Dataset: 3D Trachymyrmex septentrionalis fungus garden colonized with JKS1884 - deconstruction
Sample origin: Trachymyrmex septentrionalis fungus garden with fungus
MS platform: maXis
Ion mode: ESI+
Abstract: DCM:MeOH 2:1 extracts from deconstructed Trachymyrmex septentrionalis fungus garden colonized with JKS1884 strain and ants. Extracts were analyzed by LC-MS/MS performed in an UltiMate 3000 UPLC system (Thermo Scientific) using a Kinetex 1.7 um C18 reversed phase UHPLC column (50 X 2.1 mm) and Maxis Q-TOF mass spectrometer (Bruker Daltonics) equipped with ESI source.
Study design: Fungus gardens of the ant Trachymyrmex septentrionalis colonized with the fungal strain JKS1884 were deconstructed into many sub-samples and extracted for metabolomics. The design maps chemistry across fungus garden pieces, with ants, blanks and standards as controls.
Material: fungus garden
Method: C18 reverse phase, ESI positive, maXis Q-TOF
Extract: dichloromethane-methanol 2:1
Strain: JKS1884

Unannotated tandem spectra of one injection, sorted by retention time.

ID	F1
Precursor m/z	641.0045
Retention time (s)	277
Peak;m/e;RelativeIntensity (%)
1;602.0193;100
2;250.1753;25
3;641.0045;20
4;603.0326;15
5;617.9702;14
6;246.1385;11
7;392.1454;10
8;166.1655;10
9;325.1158;10
10;97.1056;10
11;139.1135;9
12;402.7320;9
13;582.0079;9
14;638.2997;9
15;287.0614;9
16;322.2486;9
17;393.8852;8
18;287.1538;8
19;359.2428;8
20;251.0722;8
21;621.9467;8
22;233.1615;7

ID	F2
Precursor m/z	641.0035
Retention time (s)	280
Peak;m/e;RelativeIntensity (%)
1;602.0229;100
2;114.1281;14
3;517.9996;12
4;603.0390;10
5;217.1251;9
6;622.0129;9
7;349.1223;9
8;250.1827;9
9;290.0366;8
10;170.1140;8
11;179.0743;8
12;601.9583;8
13;348.1404;8
14;455.9652;8
15;270.1172;7
16;340.1950;7
17;167.1018;7
18;216.1174;7
19;193.0012;7
20;177.1131;7
21;300.9836;7
22;562.0067;7

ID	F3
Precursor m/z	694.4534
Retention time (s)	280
Peak;m/e;RelativeIntensity (%)
1;114.1293;100
2;402.2739;97
3;289.1872;81
4;529.3805;44
5;403.2783;28
6;530.3848;22
7;261.1922;20
8;290.1950;18
9;251.1773;11
10;181.1039;11
11;156.1038;11
12;531.3658;10
13;374.2885;10
14;201.1688;8
15;343.9888;8
16;190.1221;8
17;160.9933;8
18;367.1748;8
19;128.1441;7
20;539.2286;7
21;622.0402;7
22;371.2405;7

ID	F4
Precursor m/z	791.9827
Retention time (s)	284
Peak;m/e;RelativeIntensity (%)
1;114.1290;100
2;302.1493;42
3;529.3719;33
4;289.1885;23
5;712.3858;21
6;402.2744;19
7;303.1561;16
8;530.3820;14
9;411.2356;11
10;115.1317;10
11;270.1637;9
12;403.2808;8
13;231.0164;7
14;791.9916;6
15;412.2380;6
16;224.1667;5
17;221.0806;5
18;541.2283;5
19;713.3888;4
20;714.3740;4
21;110.1050;4
22;593.7042;4

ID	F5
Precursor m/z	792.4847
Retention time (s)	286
Peak;m/e;RelativeIntensity (%)
1;114.1292;100
2;302.1527;63
3;529.3730;37
4;712.3680;32
5;289.1898;26
6;530.3731;26
7;411.2334;25
8;402.2745;22
9;713.3928;18
10;298.1530;17
11;415.2312;14
12;792.4892;12
13;353.1448;11
14;173.0399;10
15;261.1933;10
16;442.2263;10
17;211.1472;9
18;403.2665;9
19;531.3893;8
20;115.1313;8
21;212.9394;8
22;172.0546;7

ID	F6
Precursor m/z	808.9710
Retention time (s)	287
Peak;m/e;RelativeIntensity (%)
1;114.1280;100
2;529.3732;58
3;302.1514;42
4;530.3748;34
5;746.3822;19
6;622.0252;16
7;290.1926;15
8;747.3714;14
9;332.1553;13
10;445.2249;12
11;644.0201;12
12;402.2638;11
13;231.0127;11
14;304.1375;10
15;749.3494;10
16;116.0725;9
17;403.2909;8
18;418.2387;8
19;185.0391;7
20;289.1910;7
21;303.1470;6
22;695.9890;6

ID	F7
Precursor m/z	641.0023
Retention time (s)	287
Peak;m/e;RelativeIntensity (%)
1;602.0240;100
2;641.0014;24
3;603.0160;20
4;582.0087;12
5;310.2114;12
6;121.0665;11
7;601.9702;10
8;607.0844;10
9;165.9128;10
10;332.1318;10
11;598.1163;10
12;217.1299;10
13;483.2483;10
14;128.1431;9
15;197.1348;9
16;234.1123;9
17;468.2917;9
18;503.2473;9
19;231.9656;9
20;243.1867;9
21;283.1225;9
22;625.0745;9

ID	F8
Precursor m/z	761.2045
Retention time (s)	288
Peak;m/e;RelativeIntensity (%)
1;178.0621;100
2;231.0169;39
3;251.0634;31
4;668.2571;21
5;531.1950;14
6;388.1243;11
7;205.0611;9
8;669.2661;8
9;160.0388;8
10;262.0983;8
11;397.1050;7
12;222.0693;7
13;599.1279;7
14;203.0702;7
15;177.0650;6
16;163.0387;6
17;194.0478;6
18;194.0871;6
19;198.0361;6
20;399.1129;5
21;360.1321;5
22;215.1073;5

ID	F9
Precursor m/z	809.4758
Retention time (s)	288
Peak;m/e;RelativeIntensity (%)
1;114.1278;100
2;529.3788;50
3;402.2738;46
4;302.1483;41
5;515.3584;34
6;746.3740;33
7;747.3689;23
8;332.1241;16
9;403.2702;13
10;530.3682;12
11;261.1990;12
12;412.2273;12
13;809.4858;11
14;445.2245;11
15;281.1385;11
16;531.3668;10
17;227.1747;10
18;749.3713;10
19;303.1564;9
20;289.2023;9
21;542.2883;9
22;730.4451;8

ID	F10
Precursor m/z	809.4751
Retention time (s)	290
Peak;m/e;RelativeIntensity (%)
1;114.1287;100
2;402.2780;53
3;525.3116;30
4;289.1908;28
5;515.3555;25
6;529.3701;21
7;302.1509;20
8;746.3775;18
9;530.3704;18
10;445.2263;17
11;412.2367;13
12;115.1314;12
13;747.3716;11
14;221.0820;10
15;281.1346;9
16;747.3030;8
17;245.1177;6
18;263.1308;6
19;303.1511;6
20;332.1369;5
21;531.3795;5
22;516.3627;5

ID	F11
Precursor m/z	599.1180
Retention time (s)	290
Peak;m/e;RelativeIntensity (%)
1;599.1188;100
2;300.0594;69
3;557.1085;58
4;258.0516;46
5;558.1108;17
6;515.0945;13
7;301.0663;9
8;556.1010;7
9;302.0747;7
10;229.0492;5
11;259.0513;5
12;539.0911;5
13;140.1463;4
14;358.1694;3
15;257.0466;3
16;514.0914;3
17;185.1069;3
18;356.1931;3
19;249.1237;3
20;337.2123;3
21;288.0420;3
22;581.1116;3

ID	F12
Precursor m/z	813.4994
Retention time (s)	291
Peak;m/e;RelativeIntensity (%)
1;114.1284;100
2;402.2725;67
3;813.5041;31
4;289.1893;31
5;515.3585;25
6;221.0824;20
7;525.3113;19
8;115.1309;19
9;227.1724;18
10;412.2311;16
11;403.2744;15
12;281.1362;15
13;261.1977;15
14;245.1170;12
15;290.1942;11
16;451.1743;10
17;516.3495;8
18;302.1526;7
19;142.0865;6
20;263.1308;5
21;526.3203;4
22;222.0822;4

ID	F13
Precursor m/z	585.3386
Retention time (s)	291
Peak;m/e;RelativeIntensity (%)
1;216.1219;100
2;217.1291;20
3;159.0678;13
4;371.2122;12
5;558.0112;12
6;585.3323;9
7;195.0256;6
8;123.1125;6
9;475.9828;6
10;455.9768;5
11;202.1098;5
12;559.0186;5
13;372.2202;5
14;385.1571;4
15;95.0841;4
16;176.0921;4
17;115.0406;4
18;176.0766;4
19;324.2118;3
20;496.2091;3
21;523.2133;3
22;550.3014;3

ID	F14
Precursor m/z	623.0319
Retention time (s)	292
Peak;m/e;RelativeIntensity (%)
1;623.0318;100
2;540.0058;100
3;477.9886;40
4;558.0168;37
5;475.9935;25
6;393.9694;24
7;455.9871;20
8;413.9761;16
9;415.9722;13
10;541.0087;12
11;331.9528;11
12;351.9596;10
13;289.9423;7
14;353.9550;6
15;457.9825;5
16;559.0202;5
17;395.9659;4
18;373.9613;4
19;478.9844;4
20;290.9286;4
21;333.9503;4

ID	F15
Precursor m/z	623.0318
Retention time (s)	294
Peak;m/e;RelativeIntensity (%)
1;540.0053;100
2;623.0310;96
3;477.9876;42
4;558.0163;35
5;475.9919;23
6;393.9685;20
7;455.9862;20
8;413.9767;13
9;415.9723;13
10;541.0073;11
11;331.9510;11
12;351.9597;8
13;457.9814;8
14;289.9430;7
15;478.9871;5
16;395.9658;5
17;373.9649;5
18;287.9487;4
19;290.9267;4
20;559.0204;4
21;125.9925;4
22;269.9362;4

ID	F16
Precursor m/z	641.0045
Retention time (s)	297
Peak;m/e;RelativeIntensity (%)
1;602.0243;100
2;257.1148;18
3;582.0173;14
4;622.0336;14
5;216.1282;11
6;603.0214;11
7;119.0871;10
8;375.0148;10
9;604.0602;9
10;215.1118;9
11;248.1341;9
12;639.2861;9
13;213.0872;9
14;567.3062;8
15;573.1103;8
16;136.0773;8
17;192.1045;7
18;605.2237;7
19;251.1623;7
20;540.2821;7
21;311.1117;7
22;502.3572;7

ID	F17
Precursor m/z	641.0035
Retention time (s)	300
Peak;m/e;RelativeIntensity (%)
1;602.0218;100
2;603.0292;36
3;582.0186;14
4;498.0340;12
5;624.4154;12
6;280.9705;11
7;333.1496;11
8;221.0772;11
9;149.1008;11
10;289.1390;11
11;128.1486;11
12;206.0749;10
13;212.0694;10
14;215.1614;10
15;300.1159;10
16;357.2369;10
17;175.0718;10
18;365.7940;10
19;290.0655;10
20;540.0073;9
21;313.1267;9
22;404.2310;9

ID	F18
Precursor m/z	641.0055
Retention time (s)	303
Peak;m/e;RelativeIntensity (%)
1;602.0223;100
2;603.0197;14
3;641.0097;9
4;103.0416;8
5;595.2239;8
6;290.0952;7
7;517.9941;7
8;539.9977;7
9;128.0805;7
10;362.1989;6
11;403.2378;6
12;371.1749;6
13;513.0637;6
14;368.2719;6
15;459.0732;6
16;185.0936;6
17;508.1540;6
18;267.1249;6
19;582.0312;6
20;267.0445;6
21;140.0718;5
22;171.0497;5

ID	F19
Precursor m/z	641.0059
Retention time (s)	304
Peak;m/e;RelativeIntensity (%)
1;602.0256;100
2;641.0114;21
3;247.1144;13
4;263.1293;13
5;603.0213;12
6;453.3057;11
7;582.0320;10
8;165.0883;10
9;219.1384;10
10;561.9885;9
11;268.0947;8
12;618.3995;8
13;637.9666;8
14;371.2229;7
15;202.0706;7
16;283.1724;7
17;314.9927;7
18;318.1483;7
19;307.0959;7
20;325.2250;7
21;349.0474;7
22;540.8885;7

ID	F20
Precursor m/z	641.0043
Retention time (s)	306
Peak;m/e;RelativeIntensity (%)
1;602.0217;100
2;603.0234;20
3;508.1933;13
4;538.0090;10
5;582.0322;10
6;612.1251;9
7;257.1152;8
8;540.0057;8
9;275.2071;8
10;497.1921;8
11;573.2121;8
12;287.1176;8
13;541.1275;8
14;637.4581;7
15;611.3430;7
16;102.0936;7
17;499.9852;7
18;317.0978;7
19;268.9182;7
20;297.0964;7
21;403.1923;7
22;463.1728;7

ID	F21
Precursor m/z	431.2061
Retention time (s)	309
Peak;m/e;RelativeIntensity (%)
1;133.0668;100
2;134.0681;15
3;151.0735;12
4;279.1261;7
5;429.2788;5
6;364.0486;5
7;119.0508;5
8;220.1783;5
9;331.2224;4
10;131.0891;4
11;202.1078;4
12;418.2230;4
13;168.9928;4
14;185.0942;4
15;366.3356;4
16;105.0713;4
17;183.0109;4
18;337.0085;4
19;107.0898;4
20;257.1153;4
21;121.0990;3
22;315.1065;3

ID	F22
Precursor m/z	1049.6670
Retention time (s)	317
Peak;m/e;RelativeIntensity (%)
1;554.3152;100
2;469.2632;66
3;455.2520;46
4;540.3069;43
5;483.2888;30
6;271.1311;26
7;356.1885;25
8;468.2805;25
9;370.1973;23
10;257.1139;22
11;541.3037;22
12;553.3342;22
13;568.3354;21
14;369.2054;19
15;395.2651;18
16;496.3491;18
17;409.2718;16
18;384.2107;16
19;470.2774;15
20;556.3254;14
21;555.3207;13
22;211.1409;10

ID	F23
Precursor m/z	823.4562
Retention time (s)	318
Peak;m/e;RelativeIntensity (%)
1;257.1118;100
2;370.1996;91
3;455.2458;59
4;369.2164;36
5;437.1931;24
6;284.1579;24
7;371.1972;24
8;258.1194;23
9;456.2509;17
10;120.0862;13
11;271.1283;12
12;128.0755;10
13;285.1621;10
14;230.0872;10
15;342.2144;9
16;316.1865;9
17;649.9531;8
18;267.0606;8
19;675.0302;8
20;483.2509;7
21;469.2032;7
22;622.0359;7

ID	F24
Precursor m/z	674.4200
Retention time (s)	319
Peak;m/e;RelativeIntensity (%)
1;245.0830;100
2;201.0926;17
3;246.0881;16
4;186.0709;8
5;247.0805;5
6;142.0199;3
7;202.0970;3

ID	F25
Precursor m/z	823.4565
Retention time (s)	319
Peak;m/e;RelativeIntensity (%)
1;257.1123;100
2;370.1946;98
3;455.2484;64
4;371.1935;20
5;369.2116;19
6;258.1198;18
7;342.2041;15
8;284.1584;15
9;456.2488;11
10;271.1258;6
11;128.0766;5
12;185.0942;5
13;372.1801;4
14;328.1827;4
15;357.1856;4
16;266.1476;4
17;457.2244;4
18;340.1718;4
19;330.1995;4
20;622.0196;4
21;369.1557;4
22;184.1506;3

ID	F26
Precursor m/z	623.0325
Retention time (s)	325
Peak;m/e;RelativeIntensity (%)
1;540.0061;100
2;623.0320;92
3;477.9890;35
4;558.0162;35
5;475.9929;24
6;393.9702;22
7;455.9870;19
8;413.9768;17
9;415.9711;14
10;331.9533;12
11;541.0074;11
12;289.9419;8
13;351.9601;8
14;353.9533;6
15;457.9810;6
16;478.9866;5
17;287.9472;5
18;291.9370;4
19;290.9271;4
20;269.9356;4
21;333.9474;4
22;373.9620;4

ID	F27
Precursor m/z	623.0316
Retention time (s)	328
Peak;m/e;RelativeIntensity (%)
1;623.0311;100
2;540.0058;98
3;477.9893;39
4;558.0156;32
5;475.9932;23
6;455.9868;21
7;393.9697;19
8;413.9773;13
9;415.9714;13
10;331.9537;13
11;541.0071;12
12;351.9595;8
13;457.9834;7
14;289.9420;7
15;353.9552;5
16;287.9460;5
17;290.9272;5
18;333.9487;4
19;395.9669;4
20;559.0173;4
21;291.9365;4
22;352.9449;4

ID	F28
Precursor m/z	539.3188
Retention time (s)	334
Peak;m/e;RelativeIntensity (%)
1;242.1137;100
2;243.1163;20
3;256.1303;20
4;101.0735;17
5;355.1982;15
6;114.0570;12
7;271.1283;12
8;211.1502;10
9;142.0855;9
10;214.1198;9
11;183.1515;8
12;384.2240;8
13;214.1548;8
14;197.1303;7
15;242.1531;7
16;324.2278;6
17;270.1395;6
18;131.0828;5
19;202.1093;5
20;536.6099;5
21;100.0787;5
22;257.1171;5

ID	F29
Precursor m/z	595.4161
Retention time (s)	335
Peak;m/e;RelativeIntensity (%)
1;310.2120;100
2;197.1272;75
3;395.2642;42
4;169.1343;36
5;311.2128;31
6;271.1314;28
7;201.1611;27
8;211.1438;17
9;183.1483;16
10;384.2107;14
11;324.2234;13
12;337.2749;12
13;215.1746;12
14;326.2042;8
15;296.1974;7
16;198.1254;7
17;187.1424;7
18;215.1416;7
19;483.2827;6
20;255.1698;6
21;367.2678;6
22;325.2297;6

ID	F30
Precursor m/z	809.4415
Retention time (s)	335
Peak;m/e;RelativeIntensity (%)
1;257.1132;100
2;356.1823;62
3;441.2359;32
4;370.1974;23
5;455.2476;19
6;369.2119;16
7;442.2323;13
8;357.1886;13
9;258.1161;10
10;256.1291;10
11;284.1624;10
12;358.1864;9
13;353.2214;7
14;128.0674;7
15;355.2008;7
16;328.1957;6
17;266.1486;6
18;342.1967;6
19;268.1629;6
20;242.1118;5
21;199.1420;4
22;371.1791;4

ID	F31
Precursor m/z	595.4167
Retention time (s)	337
Peak;m/e;RelativeIntensity (%)
1;211.1433;100
2;310.2118;78
3;197.1276;62
4;201.1595;52
5;183.1476;51
6;324.2296;49
7;395.2649;39
8;169.1347;25
9;311.2128;24
10;142.0862;24
11;271.1270;17
12;198.1289;15
13;215.1754;14
14;409.2748;13
15;270.1485;13
16;593.3412;12
17;242.1187;10
18;256.1230;10
19;396.2649;9
20;259.1254;9
21;293.0917;9
22;325.2325;9

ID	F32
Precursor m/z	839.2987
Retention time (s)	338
Peak;m/e;RelativeIntensity (%)
1;431.1419;100
2;432.1455;22
3;337.1515;20
4;433.1404;9
5;241.0063;6
6;338.1550;4
7;271.1279;3
8;363.0786;3
9;384.1461;2
10;384.2116;2
11;383.1393;2

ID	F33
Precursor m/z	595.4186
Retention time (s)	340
Peak;m/e;RelativeIntensity (%)
1;211.1436;100
2;324.2285;94
3;183.1501;50
4;187.1431;37
5;409.2822;28
6;325.2315;22
7;212.1461;15
8;310.2127;9
9;410.2797;9
10;169.1348;8
11;255.1722;8
12;197.1268;8
13;201.1605;7
14;381.2802;6
15;326.2234;5
16;368.2594;5
17;485.2570;5
18;227.1417;4
19;184.1299;4
20;184.1507;4
21;118.1221;3
22;265.0791;3

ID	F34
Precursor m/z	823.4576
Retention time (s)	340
Peak;m/e;RelativeIntensity (%)
1;257.1125;100
2;370.1969;83
3;271.1279;58
4;455.2493;37
5;384.2109;37
6;469.2659;19
7;342.2024;16
8;371.1964;14
9;369.2105;14
10;385.2165;13
11;456.2520;13
12;258.1138;13
13;356.2164;11
14;272.1347;10
15;284.1586;9
16;470.2662;8
17;268.1669;8
18;142.0879;6
19;353.2151;5
20;328.1882;4
21;457.2553;4
22;169.0920;4

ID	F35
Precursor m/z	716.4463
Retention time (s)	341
Peak;m/e;RelativeIntensity (%)
1;257.1134;100
2;370.1988;76
3;455.2504;62
4;356.1785;56
5;369.2096;50
6;243.0978;31
7;324.2265;28
8;215.1735;27
9;441.2322;26
10;409.2808;26
11;271.1303;22
12;201.1601;19
13;395.2673;18
14;211.1413;17
15;617.4000;17
16;342.2005;16
17;384.2144;15
18;284.1638;15
19;355.2000;12
20;371.1996;12
21;383.2317;12
22;469.2733;11

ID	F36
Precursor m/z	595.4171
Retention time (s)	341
Peak;m/e;RelativeIntensity (%)
1;197.1282;100
2;310.2116;100
3;324.2253;73
4;211.1431;69
5;183.1488;51
6;169.1349;34
7;395.2614;28
8;212.1451;25
9;311.2175;25
10;201.1596;24
11;353.1618;22
12;325.2342;14
13;409.2867;13
14;215.1737;11
15;396.2702;11
16;335.1578;9
17;198.1308;9
18;410.2889;8
19;187.1417;7
20;593.3399;7
21;257.1145;6
22;354.1677;6

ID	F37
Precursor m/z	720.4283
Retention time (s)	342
Peak;m/e;RelativeIntensity (%)
1;370.1958;100
2;455.2493;89
3;257.1128;61
4;617.3976;43
5;356.1804;41
6;271.1291;41
7;201.1606;33
8;369.2105;30
9;215.1746;25
10;371.1987;22
11;441.2279;20
12;456.2502;17
13;618.4037;16
14;409.2767;15
15;342.2017;13
16;469.2598;12
17;631.4112;12
18;324.2276;12
19;284.1621;11
20;270.1452;11
21;243.0961;11
22;384.2087;11

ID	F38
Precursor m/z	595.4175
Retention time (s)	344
Peak;m/e;RelativeIntensity (%)
1;310.2113;100
2;197.1262;99
3;201.1605;48
4;395.2668;38
5;242.1122;35
6;324.2273;35
7;211.1449;34
8;215.1746;34
9;271.1279;34
10;355.2002;28
11;183.1522;22
12;311.2143;20
13;270.1425;17
14;169.1321;16
15;198.1327;16
16;396.2683;10
17;327.2002;10
18;356.2018;9
19;312.2225;8
20;403.2604;8
21;114.0547;8
22;243.1182;8

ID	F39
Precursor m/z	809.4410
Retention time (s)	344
Peak;m/e;RelativeIntensity (%)
1;356.1808;100
2;257.1132;94
3;441.2328;55
4;357.1841;19
5;369.2129;19
6;284.1599;15
7;328.1874;12
8;258.1153;12
9;442.2395;12
10;128.0710;7
11;370.2042;5
12;266.1486;4
13;102.0567;4
14;358.1853;4
15;455.2505;4
16;329.1931;3
17;185.0927;3
18;443.2403;3

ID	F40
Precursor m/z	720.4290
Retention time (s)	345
Peak;m/e;RelativeIntensity (%)
1;257.1129;100
2;356.1810;78
3;441.2339;62
4;370.1966;60
5;455.2495;49
6;201.1597;46
7;631.4159;43
8;617.3997;35
9;369.2126;23
10;271.1289;23
11;357.1831;18
12;632.4179;14
13;618.4041;14
14;442.2350;13
15;258.1155;12
16;371.2021;12
17;384.2112;12
18;456.2537;11
19;469.2633;11
20;342.2005;10
21;328.1862;10
22;409.2801;9

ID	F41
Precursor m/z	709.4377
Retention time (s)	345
Peak;m/e;RelativeIntensity (%)
1;257.1129;100
2;369.2119;65
3;356.1804;65
4;370.1984;49
5;441.2327;47
6;455.2490;42
7;395.2640;31
8;201.1603;29
9;409.2808;29
10;284.1603;26
11;324.2273;22
12;310.2110;17
13;357.1833;13
14;258.1148;12
15;442.2367;11
16;456.2532;11
17;371.2015;10
18;342.2022;9
19;128.0713;9
20;328.1867;8
21;410.2850;8
22;692.4338;8

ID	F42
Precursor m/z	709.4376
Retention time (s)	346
Peak;m/e;RelativeIntensity (%)
1;257.1121;100
2;369.2127;64
3;370.1971;61
4;356.1807;50
5;455.2491;46
6;441.2348;36
7;395.2645;33
8;284.1600;28
9;310.2117;28
10;201.1592;28
11;409.2802;24
12;371.2015;14
13;324.2273;13
14;258.1148;13
15;342.2013;11
16;357.1860;9
17;456.2513;9
18;396.2667;8
19;678.4219;8
20;211.1440;8
21;328.1850;7
22;442.2416;7

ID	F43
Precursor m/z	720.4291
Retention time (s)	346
Peak;m/e;RelativeIntensity (%)
1;370.1966;100
2;257.1137;97
3;455.2495;82
4;271.1278;77
5;384.2117;65
6;201.1599;63
7;369.2113;52
8;441.2380;51
9;617.3966;46
10;469.2655;45
11;356.1813;41
12;409.2812;39
13;324.2256;28
14;631.4177;27
15;284.1609;25
16;215.1740;23
17;456.2531;21
18;355.1999;19
19;256.1298;19
20;371.2021;17
21;618.4019;16
22;342.2026;16

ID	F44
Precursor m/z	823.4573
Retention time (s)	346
Peak;m/e;RelativeIntensity (%)
1;257.1124;100
2;370.1974;96
3;455.2511;51
4;256.1279;39
5;369.2126;34
6;371.2008;24
7;271.1272;22
8;284.1570;19
9;342.1995;19
10;454.2632;18
11;258.1183;15
12;384.2063;8
13;197.1285;7
14;270.1459;7
15;456.2452;6
16;456.2739;6
17;469.2660;6
18;356.1768;5
19;102.0582;5
20;341.2141;5
21;185.0898;4
22;441.2438;4

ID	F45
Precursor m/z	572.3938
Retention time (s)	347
Peak;m/e;RelativeIntensity (%)
1;256.1287;100
2;211.1445;53
3;253.1587;43
4;324.2272;41
5;132.1031;39
6;197.1287;36
7;355.1958;34
8;183.1478;29
9;271.1270;23
10;310.2122;19
11;215.1743;19
12;225.1662;17
13;169.1332;17
14;235.1487;16
15;201.1615;16
16;251.1445;14
17;257.1311;13
18;369.2087;12
19;223.1474;12
20;454.2682;12
21;187.1440;11
22;128.0727;11

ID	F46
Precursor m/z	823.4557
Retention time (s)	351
Peak;m/e;RelativeIntensity (%)
1;370.1967;100
2;271.1283;96
3;455.2496;64
4;371.2001;22
5;369.2126;19
6;284.1599;16
7;456.2500;14
8;272.1318;13
9;342.2014;11
10;142.0858;9
11;356.1805;7
12;257.1143;7
13;266.1508;4
14;314.1715;4
15;441.2317;3
16;185.0930;3
17;384.2126;2
18;102.0553;2
19;457.2537;2
20;343.2061;2
21;285.1623;2
22;341.2201;2

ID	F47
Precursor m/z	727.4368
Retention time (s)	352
Peak;m/e;RelativeIntensity (%)
1;370.1966;100
2;455.2488;87
3;271.1283;85
4;631.4141;66
5;201.1589;44
6;632.4167;23
7;456.2531;22
8;257.1128;21
9;369.2123;20
10;371.1999;19
11;384.2128;19
12;469.2640;19
13;272.1329;11
14;342.2028;10
15;617.3983;10
16;356.1812;8
17;441.2343;7
18;215.1749;7
19;409.2795;6
20;142.0874;6
21;633.4200;6
22;470.2641;5

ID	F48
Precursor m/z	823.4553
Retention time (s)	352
Peak;m/e;RelativeIntensity (%)
1;370.1962;100
2;257.1131;68
3;455.2486;59
4;271.1283;51
5;369.2105;21
6;371.2000;19
7;342.2014;15
8;284.1593;15
9;456.2531;15
10;384.2117;10
11;272.1315;9
12;258.1162;9
13;356.1804;6
14;128.0723;5
15;266.1487;5
16;469.2622;5
17;142.0855;4
18;270.1452;3
19;441.2325;3
20;185.0923;3
21;102.0559;3
22;328.1884;3

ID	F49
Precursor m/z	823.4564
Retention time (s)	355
Peak;m/e;RelativeIntensity (%)
1;370.1962;100
2;257.1128;97
3;455.2486;59
4;342.2010;19
5;371.2002;18
6;369.2121;18
7;456.2508;16
8;258.1159;14
9;284.1608;13
10;128.0711;7
11;266.1498;4
12;343.2061;3
13;372.2024;3
14;102.0566;2
15;328.1859;2
16;457.2557;2
17;185.0909;2
18;285.1637;2

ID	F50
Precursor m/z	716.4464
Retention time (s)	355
Peak;m/e;RelativeIntensity (%)
1;370.1970;100
2;257.1127;94
3;455.2490;85
4;369.2120;62
5;409.2799;53
6;324.2274;35
7;201.1594;24
8;284.1597;23
9;456.2524;21
10;371.1998;21
11;342.2007;17
12;692.4332;16
13;410.2823;14
14;258.1159;12
15;211.1439;11
16;356.1816;8
17;128.0715;8
18;441.2321;7
19;325.2307;7
20;693.4365;7
21;395.2639;7
22;609.4335;5

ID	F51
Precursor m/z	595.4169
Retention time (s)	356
Peak;m/e;RelativeIntensity (%)
1;310.2108;100
2;197.1290;84
3;211.1439;52
4;324.2279;44
5;201.1590;35
6;183.1495;32
7;169.1345;27
8;395.2649;26
9;311.2150;26
10;325.2292;12
11;270.1450;12
12;309.2260;10
13;257.1104;9
14;409.2791;9
15;396.2648;9
16;383.2250;8
17;198.1347;8
18;215.1756;8
19;202.1648;7
20;593.8377;7
21;212.1480;7
22;187.1476;5

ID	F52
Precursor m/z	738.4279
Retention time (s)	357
Peak;m/e;RelativeIntensity (%)
1;738.4282;100
2;256.1300;89
3;369.2121;75
4;215.1751;73
5;454.2643;68
6;510.3266;62
7;271.1280;62
8;368.2525;60
9;453.3074;60
10;384.2112;57
11;370.2109;43
12;469.2678;38
13;455.2610;36
14;735.4224;32
15;257.1317;29
16;735.9169;26
17;645.4277;26
18;736.4192;25
19;456.2571;22
20;646.4398;21
21;201.1634;20
22;383.2364;19

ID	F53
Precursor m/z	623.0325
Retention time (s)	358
Peak;m/e;RelativeIntensity (%)
1;623.0317;100
2;540.0053;95
3;477.9882;40
4;324.2275;36
5;558.0177;30
6;211.1441;26
7;475.9934;21
8;393.9705;20
9;455.9859;18
10;409.2799;14
11;413.9776;12
12;415.9706;12
13;183.1495;11
14;541.0077;10
15;215.1754;9
16;331.9544;9
17;351.9589;8
18;325.2296;7
19;457.9818;6
20;289.9437;6
21;478.9870;5
22;290.9302;4

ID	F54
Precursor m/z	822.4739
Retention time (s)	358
Peak;m/e;RelativeIntensity (%)
1;256.1279;100
2;369.2128;82
3;257.1151;51
4;370.1998;46
5;454.2647;38
6;455.2543;28
7;271.1277;16
8;284.1599;14
9;342.2035;10
10;371.2018;10
11;341.2178;9
12;128.0736;6
13;456.2513;5
14;384.2180;5
15;327.2076;5
16;258.1195;5
17;101.0710;4
18;266.1468;4
19;469.2688;3
20;385.2124;2
21;228.1349;2
22;185.0896;2

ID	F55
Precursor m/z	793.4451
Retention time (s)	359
Peak;m/e;RelativeIntensity (%)
1;257.1133;100
2;356.1806;94
3;441.2335;48
4;268.1642;20
5;357.1845;17
6;353.2169;16
7;328.1860;14
8;442.2363;11
9;258.1173;10
10;169.0977;7
11;128.0712;6
12;354.2185;4
13;102.0562;3
14;269.1671;3
15;358.1890;3
16;443.2395;2
17;229.1183;2
18;271.1291;2
19;370.1957;2

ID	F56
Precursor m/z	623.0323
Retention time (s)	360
Peak;m/e;RelativeIntensity (%)
1;623.0321;100
2;540.0059;99
3;324.2272;61
4;211.1432;54
5;477.9893;41
6;558.0164;31
7;409.2794;26
8;475.9929;22
9;183.1492;20
10;393.9706;19
11;455.9872;18
12;215.1759;15
13;415.9718;13
14;413.9762;12
15;325.2307;12
16;541.0090;12
17;351.9596;10
18;331.9547;10
19;410.2838;7
20;289.9428;6
21;212.1475;6
22;353.9560;5

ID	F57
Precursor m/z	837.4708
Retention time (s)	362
Peak;m/e;RelativeIntensity (%)
1;271.1284;100
2;384.2117;95
3;469.2650;67
4;385.2155;20
5;369.2125;20
6;470.2683;16
7;356.2166;14
8;272.1315;14
9;284.1601;13
10;142.0868;10
11;370.2045;6
12;266.1489;4
13;257.1135;4
14;328.1853;4
15;386.2170;3
16;455.2500;3
17;471.2700;3
18;102.0563;3
19;357.2194;3
20;185.0921;2
21;215.1389;2
22;285.1633;2

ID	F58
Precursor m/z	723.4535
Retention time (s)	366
Peak;m/e;RelativeIntensity (%)
1;370.1969;100
2;257.1127;89
3;455.2499;78
4;369.2129;61
5;409.2799;60
6;324.2270;36
7;215.1753;28
8;284.1605;25
9;456.2514;22
10;271.1289;22
11;371.2004;21
12;342.2021;17
13;692.4344;16
14;410.2833;14
15;384.2115;13
16;211.1441;13
17;258.1151;13
18;469.2646;10
19;325.2314;7
20;128.0714;7
21;631.4170;6
22;693.4404;6

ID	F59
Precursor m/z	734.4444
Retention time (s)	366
Peak;m/e;RelativeIntensity (%)
1;370.1971;100
2;257.1129;97
3;455.2494;87
4;645.4316;55
5;215.1748;49
6;456.2527;24
7;369.2108;21
8;646.4351;21
9;383.2272;20
10;371.1990;19
11;384.2134;19
12;271.1306;18
13;270.1441;17
14;342.1991;16
15;469.2669;16
16;409.2783;15
17;730.9302;14
18;324.2280;13
19;731.4333;12
20;631.4138;12
21;201.1593;9
22;258.1144;8

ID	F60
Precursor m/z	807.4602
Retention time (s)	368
Peak;m/e;RelativeIntensity (%)
1;271.1276;100
2;370.1965;94
3;455.2487;47
4;257.1133;30
5;268.1650;27
6;353.2174;23
7;371.1985;18
8;342.2029;15
9;356.1810;14
10;456.2508;13
11;272.1298;11
12;169.0963;10
13;142.0872;10
14;441.2320;8
15;369.2119;7
16;270.1429;6
17;269.1661;6
18;258.1190;5
19;102.0570;5
20;314.1725;4
21;804.5251;4
22;354.2204;4
